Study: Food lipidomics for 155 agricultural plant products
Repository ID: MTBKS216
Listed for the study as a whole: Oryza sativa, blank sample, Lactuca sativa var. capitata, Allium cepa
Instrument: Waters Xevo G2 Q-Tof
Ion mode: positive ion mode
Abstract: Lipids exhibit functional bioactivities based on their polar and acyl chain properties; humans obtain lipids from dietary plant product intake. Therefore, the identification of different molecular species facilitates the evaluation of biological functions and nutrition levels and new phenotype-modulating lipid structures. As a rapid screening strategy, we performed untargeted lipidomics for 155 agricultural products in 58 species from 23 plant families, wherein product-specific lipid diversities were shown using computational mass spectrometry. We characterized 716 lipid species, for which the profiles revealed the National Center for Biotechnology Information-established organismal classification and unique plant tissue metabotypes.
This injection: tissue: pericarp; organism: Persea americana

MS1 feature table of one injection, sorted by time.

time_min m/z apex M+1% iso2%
9.89 820.721 6.7e2 - -
9.89 997.877 4.8e2 - -
9.89 409.380 7.5e2 - -
9.89 226.181 7.4e2 - -
9.89 939.846 6.8e2 - -
9.89 875.794 6.3e2 - -
9.90 848.762 1.6e3 - -
9.90 111.094 5.4e2 - -
9.90 881.823 5.2e2 - -
9.90 429.376 5.1e2 - -
9.90 400.354 4.8e2 - -
9.90 902.797 1.1e3 - -
9.91 850.773 1.4e3 56 -
9.91 877.792 1.3e3 - -
9.91 371.095 1.0e3 - -
9.91 1100.980 9.2e2 - -
9.91 1034.888 6.9e2 - -
9.91 824.770 6.7e2 - -
9.91 846.753 5.0e2 - -
9.91 164.923 4.8e2 - -
9.91 142.942 4.6e2 - -
9.92 149.025 1.1e3 - -
9.92 279.162 8.5e2 - -
9.92 903.824 7.4e2 - -
9.92 822.735 5.0e2 - -
9.93 1049.910 7.0e2 - -
9.93 149.938 5.5e2 - -
9.93 195.131 5.0e2 - -
9.93 384.339 4.7e2 - -
9.93 1061.893 2.3e3 - -
9.93 103.113 9.1e2 - -
9.93 392.278 8.4e2 - -
9.93 1101.967 7.1e2 - -
9.93 849.769 5.9e2 - -
9.94 420.320 1.6e3 - -
9.94 427.364 8.4e2 - -
9.94 1034.870 7.0e2 58 -
9.95 1062.897 2.7e3 57 18
9.95 1025.821 1.1e3 102 -
9.95 1110.741 8.6e2 - -
9.95 1102.000 6.6e2 - -
9.95 1109.744 6.3e2 - -
9.95 519.292 5.4e2 - -
9.95 922.862 4.9e2 - -
9.95 836.773 4.9e2 - -
9.96 1047.886 1.1e3 - -
9.96 1046.906 8.0e2 - -
9.96 1027.839 6.0e2 - -
9.96 1109.721 5.2e2 - -
9.96 878.813 4.4e2 - -
9.98 850.787 8.0e2 - -
9.98 875.773 6.4e2 - -
9.98 1048.875 6.3e2 - -
9.98 118.090 5.5e2 - -
9.98 409.389 5.2e2 - -
9.98 824.758 4.5e2 - -
9.99 911.797 2.7e3 52 30
9.99 948.876 2.2e3 - -
9.99 1023.892 1.1e3 50 -
9.99 103.111 6.1e2 - -
10.00 921.853 7.7e2 - -
10.00 1047.856 5.9e2 - -
10.02 982.870 1.6e3 - -
10.02 477.366 8.8e2 - -
10.02 877.804 8.8e2 - -
10.02 983.861 8.0e2 - -
10.05 953.795 8.3e2 - -
10.05 708.662 8.0e2 44 -
10.05 1126.987 7.8e2 79 -
10.05 1049.938 6.0e2 - -
10.05 371.317 4.9e2 - -
10.06 944.882 4.3e2 - -
10.08 958.889 1.5e3 - -
10.08 1002.905 1.1e3 38 -
10.08 970.874 2.2e3 79 -
10.08 149.933 1.5e3 - -
10.08 946.873 1.2e3 - -
10.08 961.901 7.6e2 - -
10.08 954.784 4.8e2 - -
10.09 420.316 1.7e3 - -
10.09 345.262 4.6e2 - -
10.10 848.748 7.1e2 - -
10.10 400.346 5.3e2 - -
10.11 824.763 7.1e2 - -
10.12 114.093 1.3e3 - -
10.12 900.789 5.4e2 - -
10.12 478.368 5.3e2 - -
10.13 912.827 8.4e2 - -
10.14 142.125 4.8e2 - -
10.16 876.792 1.8e3 - -
10.16 900.810 5.8e2 - -
10.16 903.815 4.4e2 - -
10.17 737.684 1.1e3 - -
10.17 738.709 8.8e2 - -
10.17 698.679 6.7e2 - -
10.17 851.789 5.6e2 - -
10.18 877.801 9.2e2 - -
10.18 984.885 6.0e2 - -
10.18 244.191 4.9e2 - -
10.19 171.148 1.1e3 - -
10.19 114.086 8.4e2 - -
10.20 961.885 1.8e3 - -
10.20 963.839 1.4e3 - -
10.20 902.821 6.0e2 - -
10.20 478.377 5.7e2 - -
10.20 400.351 4.5e2 - -
10.21 1000.911 1.7e3 52 -
10.21 999.902 1.6e3 - -
10.21 428.382 7.4e2 - -
10.21 116.110 7.1e2 - -
10.21 139.040 6.3e2 - -
10.22 986.892 7.3e2 - -
10.22 858.824 4.9e2 - -
10.23 1076.961 7.4e2 - -
10.23 963.823 1.1e3 - -
10.23 149.022 8.1e2 - -
10.23 156.114 4.6e2 - -
10.24 903.823 5.1e2 55 -
10.25 876.804 1.7e3 - -
10.25 877.785 8.8e2 - -
10.26 111.087 6.3e2 - -
10.27 850.789 8.6e2 - -
10.27 198.162 6.1e2 - -
10.27 903.807 5.5e2 51 -
10.27 519.293 5.1e2 - -
10.27 962.895 4.5e2 92 -
10.27 822.734 4.3e2 - -
10.27 874.781 1.3e3 - -
10.27 1104.976 6.1e2 - -
10.27 849.785 6.1e2 - -
10.27 142.941 6.0e2 - -
10.27 851.776 5.9e2 - -
10.27 894.858 5.1e2 - -
10.27 102.091 4.8e2 - -
10.27 449.337 9.5e2 - -
10.27 1129.994 5.4e2 - -
10.28 902.802 7.9e2 - -
10.28 996.897 6.8e2 - -
10.28 872.765 5.5e2 - -
10.28 849.757 4.9e2 - -
10.28 420.318 2.1e3 - -
10.28 850.772 1.1e3 - -
10.28 875.796 9.1e2 - -
10.28 450.343 6.2e2 - -
10.28 478.386 5.2e2 - -
10.29 517.297 5.9e2 - -
10.29 427.376 1.3e3 32 -
10.29 878.791 6.4e2 - -
10.30 961.860 7.3e2 - -
10.30 416.373 4.8e2 - -
10.30 920.857 2.4e3 87 -
10.30 834.755 7.6e2 - -
10.30 1149.856 6.6e2 84 -
10.30 251.188 4.9e2 - -
10.31 794.727 4.6e2 - -
10.32 1102.984 1.8e3 89 -
10.32 989.880 6.0e2 - -
10.32 951.814 5.8e2 - -
10.32 961.892 6.5e2 - -
10.32 128.109 5.7e2 - -
10.32 421.323 5.4e2 - -
10.32 1147.873 4.5e2 - -
10.32 1059.985 1.9e3 - -
10.32 182.191 5.6e2 - -
10.32 1027.935 4.5e2 - -
10.33 876.789 1.2e3 - -
10.33 195.124 5.3e2 - -
10.33 1028.954 5.1e2 - -
10.33 130.161 4.9e2 - -
10.33 199.172 4.6e2 - -
10.33 910.866 4.5e2 - -
10.33 953.861 4.5e2 - -
10.33 1147.851 4.3e2 - -
10.33 988.939 4.3e2 - -
10.33 1059.998 1.9e3 - -
10.33 948.878 1.5e3 37 -
10.33 1025.909 9.6e2 - -
10.33 951.844 6.7e2 - -
10.33 871.573 6.2e2 - -
10.34 427.367 7.6e2 - -
10.34 1107.949 5.1e2 - -
10.34 1145.019 5.0e2 - -
10.34 188.959 1.6e3 - -
10.34 444.411 6.5e2 - -
10.35 1149.864 9.7e2 - -
10.35 428.379 6.8e2 - -
10.35 141.131 5.3e2 - -
10.35 293.174 5.0e2 - -
10.35 1171.022 4.9e2 - -
10.35 177.055 4.6e2 - -
10.35 433.317 4.4e2 - -
10.35 1027.951 4.4e2 - -
10.35 989.846 8.3e2 69 -
10.35 851.786 5.5e2 - -
10.35 142.127 4.4e2 - -
10.36 877.788 1.0e3 - -
10.36 1170.043 4.4e2 - -
10.36 156.137 5.1e2 - -
10.36 338.343 4.6e2 - -
10.36 952.842 1.0e3 - -
